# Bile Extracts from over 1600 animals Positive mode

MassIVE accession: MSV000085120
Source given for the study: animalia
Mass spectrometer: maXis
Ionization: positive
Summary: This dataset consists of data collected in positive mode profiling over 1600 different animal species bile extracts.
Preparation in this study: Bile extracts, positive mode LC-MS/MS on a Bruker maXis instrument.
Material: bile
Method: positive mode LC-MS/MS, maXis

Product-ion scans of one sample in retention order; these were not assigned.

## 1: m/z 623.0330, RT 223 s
major: 477.990; 540.006; 558.016; 623.031 | moderate: 289.943; 331.954; 351.959; 353.957; 393.969; 395.968; 413.976; 415.972; 455.988; 457.979; 475.994; 478.984; 541.008 | minor: 329.959

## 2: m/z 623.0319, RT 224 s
major: 477.988; 540.007; 558.016; 623.030 | moderate: 289.943; 331.952; 351.956; 353.959; 393.971; 413.975; 415.973; 455.987; 457.988; 475.994; 478.986; 541.007 | minor: 287.949; 395.966

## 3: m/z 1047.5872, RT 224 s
major: 460.251; 462.265; 478.261; 479.266; 480.273; 496.271; 497.274; 514.282 | moderate: 335.236; 461.253; 463.271; 464.276; 494.255; 498.281; 515.284; 516.293; 532.293; 536.266

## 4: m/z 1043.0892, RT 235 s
major: 462.267; 480.277; 481.281; 498.285; 516.297; 538.281; 1031.593 | moderate: 337.256; 463.271; 482.274; 499.290; 500.294; 517.304; 520.268; 539.282; 540.282; 1032.592; 1033.599

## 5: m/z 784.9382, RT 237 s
major: 462.268; 463.272; 480.278; 538.280; 539.286 | moderate: 337.253; 338.255; 413.268; 464.272; 481.281; 482.282; 498.287; 499.292; 516.295; 520.267; 521.272; 540.279 | minor: 319.239

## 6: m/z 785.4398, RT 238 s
major: 462.268; 480.277; 538.279; 539.281 | moderate: 337.252; 338.256; 463.271; 464.267; 481.283; 482.277; 498.290; 499.286; 516.299; 520.269; 521.266; 540.280 | minor: 319.239; 517.300

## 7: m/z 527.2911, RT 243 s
major: 148.004; 337.249; 462.266; 480.277; 484.251; 520.270 | moderate: 159.116; 208.062; 227.142; 319.239; 338.257; 413.266; 414.259; 463.270; 464.260; 485.253; 502.253; 521.269

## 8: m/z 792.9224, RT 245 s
major: 337.250; 462.265; 463.273; 480.275; 481.281 | moderate: 126.020; 227.140; 319.241; 338.240; 464.274; 481.212; 482.273; 498.289; 499.283; 500.214; 516.304; 518.222; 538.282

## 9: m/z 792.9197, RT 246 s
major: 337.253; 462.265; 480.278 | moderate: 319.239; 338.263; 463.271; 464.243; 464.265; 480.178; 481.279; 482.282; 498.287; 499.286; 500.206; 501.219; 516.308; 518.227; 538.279

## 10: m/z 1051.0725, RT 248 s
major: 462.263; 480.277; 481.278; 498.285; 516.292; 538.281 | moderate: 337.253; 463.271; 464.270; 482.277; 499.289; 517.286; 520.271; 539.282; 540.278; 1031.526; 1031.594; 1032.604

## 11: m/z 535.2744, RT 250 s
major: 148.004; 337.252; 462.267; 463.271; 480.274; 484.250; 518.225; 520.268 | moderate: 126.021; 208.062; 319.245; 338.254; 413.265; 464.274; 481.278; 500.215; 502.258; 519.228

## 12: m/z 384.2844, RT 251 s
major: 202.124; 293.208; 384.283 | moderate: 137.099; 139.112; 151.113; 165.130; 195.133; 198.161; 203.129; 265.156; 282.173; 291.195; 292.229; 311.232; 348.240; 366.282; 382.261

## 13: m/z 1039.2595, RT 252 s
major: 462.266; 480.276; 481.281; 498.288; 516.296; 538.282; 1031.595 | moderate: 337.250; 463.273; 464.264; 482.277; 483.276; 499.291; 500.288; 517.296; 539.287; 1032.601; 1033.596

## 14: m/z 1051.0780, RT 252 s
major: 462.267; 480.276; 481.282; 498.291; 538.282 | moderate: 337.255; 463.272; 482.277; 499.292; 516.296; 517.297; 520.268; 533.335; 537.380; 539.285; 547.252; 1031.591; 1032.595

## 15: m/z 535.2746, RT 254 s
major: 148.004; 337.251; 413.266; 462.266; 484.248; 500.213; 502.257; 518.223; 520.268 | moderate: 126.022; 227.142; 319.242; 338.260; 395.254; 460.254; 463.265; 480.275; 519.224

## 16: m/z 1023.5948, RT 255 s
major: 462.264; 480.276; 481.281; 498.288; 516.298 | moderate: 337.250; 463.270; 482.282; 499.223; 499.290; 500.291; 517.303; 1013.590; 1015.593 | minor: 464.272; 482.229; 518.304; 1013.535

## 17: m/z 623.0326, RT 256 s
major: 477.989; 540.006; 558.017; 623.032 | moderate: 269.936; 287.947; 289.944; 329.959; 331.951; 351.961; 393.970; 395.968; 413.978; 415.973; 455.987; 457.985; 475.993; 541.009

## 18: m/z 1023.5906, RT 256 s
major: 462.266; 480.280; 498.288 | moderate: 337.251; 463.272; 481.278; 482.271; 499.288; 500.290; 516.299; 517.302; 538.277; 1013.583 | minor: 464.265; 480.187; 498.167; 518.308; 1014.595

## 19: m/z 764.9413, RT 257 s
major: 462.266; 480.275; 498.290 | moderate: 319.235; 337.251; 338.259; 355.256; 463.266; 464.276; 481.281; 482.279; 499.292; 500.292; 516.296 | minor: 209.137; 327.268; 465.281; 538.263

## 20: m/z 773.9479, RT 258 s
major: 462.266; 480.276; 498.288 | moderate: 337.252; 338.256; 463.268; 464.270; 481.281; 482.278; 499.291; 516.297 | minor: 126.021; 227.143; 319.240; 500.285; 517.301; 520.268; 538.284

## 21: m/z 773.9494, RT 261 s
major: 462.268; 480.278 | moderate: 126.022; 256.222; 319.243; 337.252; 338.257; 427.249; 463.268; 464.272; 481.278; 482.281; 498.286; 499.285; 516.287; 538.284 | minor: 352.155; 465.274

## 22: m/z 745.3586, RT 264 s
major: 136.061; 268.103; 335.235; 460.251; 461.253 | moderate: 126.021; 157.100; 208.063; 227.143; 253.157; 269.104; 317.225; 336.239; 352.155; 353.248; 462.258; 488.303; 620.339

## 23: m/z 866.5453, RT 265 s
major: 337.253; 462.266; 463.270; 480.276 | moderate: 126.022; 319.246; 338.251; 463.216; 464.260; 481.279; 498.286; 520.269; 538.287 | minor: 209.135; 227.146; 353.230; 482.265; 539.288

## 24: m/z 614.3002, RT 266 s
major: 208.065; 227.142; 317.225; 335.236; 460.249 | moderate: 126.020; 157.101; 197.133; 199.150; 209.130; 211.147; 235.150; 253.158; 318.228; 336.241; 352.160; 461.254; 462.255

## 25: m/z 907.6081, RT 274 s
major: 372.288 | moderate: 337.251; 354.278; 355.274; 373.291; 390.298; 408.309; 409.313; 464.282 | minor: 258.184; 319.240; 338.255; 356.272; 374.294; 391.301; 465.286; 480.276; 482.291

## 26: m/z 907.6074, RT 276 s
major: 372.287; 464.281 | moderate: 337.252; 354.277; 355.277; 373.291; 390.298; 408.309; 409.313; 465.285; 482.291 | minor: 319.237; 339.266; 374.295; 391.304; 466.279; 483.295; 500.301

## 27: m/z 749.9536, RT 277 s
major: 464.281; 465.286 | moderate: 466.283; 482.293; 483.297; 500.301 | minor: 126.021; 215.179; 339.268; 340.271; 354.172; 467.283; 484.290; 501.307

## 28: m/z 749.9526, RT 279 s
major: 464.282; 465.285 | moderate: 466.281; 482.292; 483.294; 500.302 | minor: 126.022; 339.267; 340.272; 467.285; 484.291; 501.306; 502.303

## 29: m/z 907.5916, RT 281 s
major: 464.282; 465.285 | moderate: 339.268; 354.278; 372.288; 373.287; 408.309; 466.283; 482.291; 500.304 | minor: 337.251; 355.273; 390.300; 409.311; 467.289; 483.295; 484.289; 501.305

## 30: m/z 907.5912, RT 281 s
major: 464.281 | moderate: 339.270; 372.288; 373.290; 408.312; 465.285; 466.280; 482.294; 483.294; 500.301 | minor: 126.021; 337.251; 354.278; 355.272; 390.296; 409.313; 467.282; 501.307

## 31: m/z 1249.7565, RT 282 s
major: 464.281; 482.293; 500.305; 999.600 | moderate: 465.286; 483.298; 501.309; 502.306; 1000.607; 1001.611 | minor: 466.268; 482.207; 484.303; 503.301; 522.281; 999.419; 1002.611; 1003.616

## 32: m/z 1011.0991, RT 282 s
major: 464.282; 482.291; 500.303; 522.285 | moderate: 462.265; 465.286; 466.278; 480.277; 483.296; 498.286; 501.304; 502.301; 504.271; 523.290; 524.286; 999.609; 1000.617 | minor: 516.294

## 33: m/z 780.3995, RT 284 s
major: 464.282; 465.285 | moderate: 339.267; 466.281; 482.293 | minor: 126.022; 208.065; 215.180; 229.163; 321.255; 328.157; 340.266; 354.169; 483.294; 486.269; 500.302; 522.292; 544.266

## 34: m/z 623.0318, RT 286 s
major: 477.988; 540.005; 558.015; 623.031 | moderate: 289.944; 331.952; 351.957; 393.970; 413.974; 415.971; 455.988; 457.983; 475.992; 478.981; 541.012 | minor: 290.927; 333.949; 395.962

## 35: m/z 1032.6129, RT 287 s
major: 464.282; 465.284 | moderate: 417.336; 466.281; 482.293; 483.295; 500.303; 501.307 | minor: 339.270; 399.325; 418.341; 462.269; 467.281; 480.279; 484.292; 497.294; 502.299; 522.288

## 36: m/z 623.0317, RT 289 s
major: 477.987; 540.006; 558.017; 623.030 | moderate: 289.941; 329.957; 331.951; 351.962; 393.970; 413.977; 415.972; 455.986; 457.984; 475.993; 478.988; 541.009 | minor: 125.990; 559.024

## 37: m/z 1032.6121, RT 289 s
major: 464.280; 465.285 | moderate: 417.332; 466.283; 482.293; 483.296; 500.301; 501.307 | minor: 339.267; 399.324; 462.273; 467.284; 475.339; 480.277; 484.293; 497.294; 498.290; 502.300

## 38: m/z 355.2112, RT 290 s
major: 137.045; 219.174 | moderate: 203.142; 220.176 | minor: 138.048; 204.147; 221.181; 353.226

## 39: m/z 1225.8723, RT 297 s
major: 373.272 | moderate: 355.261; 374.275; 391.282; 799.571; 817.581; 818.585 | minor: 356.266; 375.278; 392.288; 781.563; 800.576; 801.578; 819.589

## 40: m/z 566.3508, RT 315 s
major: 126.023; 184.072; 253.193; 271.203; 276.124; 471.343; 489.356 | moderate: 145.100; 151.113; 211.151; 222.085; 225.160; 231.173; 272.202; 277.134; 405.310; 489.303; 564.413

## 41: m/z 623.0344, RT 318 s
major: 477.986; 540.005; 558.019; 623.032 | moderate: 269.934; 289.937; 291.941; 331.954; 351.957; 353.956; 393.969; 413.980; 415.975; 455.986; 457.980; 475.994; 478.977; 541.005

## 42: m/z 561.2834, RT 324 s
major: 142.939; 561.282 | moderate: 148.006; 528.305 | minor: 95.084; 144.933; 146.970; 147.120; 149.132; 160.952; 184.075; 213.169; 265.176; 365.327; 441.295; 442.308; 442.344; 559.305

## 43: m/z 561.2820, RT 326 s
major: 142.939; 561.281 | moderate: 104.107; 148.003; 149.135; 184.073; 185.136; 219.177; 528.318 | minor: 160.951; 186.139; 227.183; 293.214; 317.099; 506.327; 558.381; 559.278; 559.389

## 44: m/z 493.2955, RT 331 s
major: 184.073 | moderate: 104.104; 123.116; 147.119; 185.077; 199.146; 253.196; 255.212; 271.211; 476.307 | minor: 109.098; 124.999; 131.082; 145.103; 159.117; 175.151; 256.209; 395.328

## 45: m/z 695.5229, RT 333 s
major: 359.255 | moderate: 360.256; 377.264; 693.440 | minor: 184.073; 283.238; 301.250; 302.251; 303.259; 359.138; 361.257; 378.268; 400.279; 621.413

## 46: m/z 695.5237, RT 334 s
major: 359.255 | moderate: 184.071; 219.172; 301.246; 302.256; 360.192; 360.257; 377.261; 693.436 | minor: 148.004; 335.222; 337.251; 355.303; 362.217; 378.265; 471.325; 621.430; 692.451

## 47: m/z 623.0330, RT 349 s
major: 477.987; 540.005; 558.015; 623.031 | moderate: 184.075; 311.940; 331.959; 351.958; 373.967; 391.975; 393.966; 413.343; 413.975; 415.975; 455.984; 457.977; 475.994; 541.008

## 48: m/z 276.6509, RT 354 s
major: 137.059 | moderate: 107.087; 109.062; 109.094; 119.084; 138.068; 148.129; 151.109; 167.024; 203.186; 229.106; 231.174; 232.088; 233.131; 256.261; 257.201; 257.232; 274.269

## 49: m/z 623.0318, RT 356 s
major: 477.985; 540.006; 558.017; 623.031 | moderate: 184.073; 269.932; 289.942; 331.952; 351.950; 393.969; 413.971; 415.968; 416.951; 455.984; 457.986; 475.990; 478.984; 541.001

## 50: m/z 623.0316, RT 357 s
major: 477.986; 540.005; 623.033 | moderate: 184.072; 287.955; 289.941; 291.932; 331.956; 351.948; 353.954; 393.971; 413.976; 415.976; 455.986; 457.985; 475.994; 541.010; 558.016

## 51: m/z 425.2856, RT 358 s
major: 425.284 | moderate: 107.066; 107.085; 119.087; 124.999; 128.145; 129.060; 135.120; 137.050; 155.107; 157.104; 159.085; 184.070; 187.150; 197.137; 254.186; 389.235; 410.303

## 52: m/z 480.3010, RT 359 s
major: 104.106; 184.073 | moderate: 124.999; 339.289 | minor: 98.984; 105.109; 109.101; 126.021; 147.115; 149.131; 159.030; 159.115; 173.022; 185.077; 199.143; 308.292; 340.290; 464.352

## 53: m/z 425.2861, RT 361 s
major: 425.284 | moderate: 145.098; 183.127; 184.074; 209.114 | minor: 107.090; 125.102; 133.104; 151.116; 162.947; 165.110; 173.112; 205.081; 209.093; 213.164; 219.171; 275.015; 392.237

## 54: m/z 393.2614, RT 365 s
major: 184.071; 290.210; 393.256 | moderate: 124.999; 137.046; 179.107; 184.047; 192.148; 200.153; 262.212; 291.220; 308.224; 345.192; 359.233 | minor: 147.119; 185.072; 187.153; 199.121

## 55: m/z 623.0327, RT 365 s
major: 184.073; 477.991; 540.006; 558.015; 623.033 | moderate: 289.945; 331.954; 349.961; 351.962; 393.974; 413.976; 415.970; 455.986; 457.988; 475.995; 541.006; 559.016 | minor: 269.938

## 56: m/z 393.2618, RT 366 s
major: 184.072; 290.209; 393.259 | moderate: 104.106; 125.000; 135.122; 179.129; 185.081; 291.212; 308.224; 309.221; 364.253; 365.252; 376.258 | minor: 180.130; 220.168; 234.160; 262.227

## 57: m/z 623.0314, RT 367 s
major: 184.073; 477.991; 540.004; 558.016; 623.032 | moderate: 204.973; 289.946; 290.928; 291.943; 331.952; 351.954; 393.971; 413.968; 415.970; 455.985; 457.985; 475.993; 541.011

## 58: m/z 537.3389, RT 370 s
major: 184.070; 537.335 | moderate: 104.098; 111.041; 148.002; 199.098; 211.149; 261.019; 457.334; 484.247; 535.343 | minor: 119.079; 125.000; 149.998; 258.073; 283.241; 485.246; 534.374

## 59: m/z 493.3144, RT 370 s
major: 104.106; 184.074; 493.313 | moderate: 125.000; 217.192 | minor: 136.058; 137.047; 163.043; 175.148; 185.074; 201.161; 219.176; 231.170; 243.182; 258.110; 313.276; 337.209; 478.340

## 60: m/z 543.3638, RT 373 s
major: 483.335; 543.366 | moderate: 148.003; 184.075; 250.128; 255.199; 297.185; 423.305; 484.305; 484.351; 485.275 | minor: 104.108; 243.139; 341.286; 401.253; 424.331; 429.286; 485.232
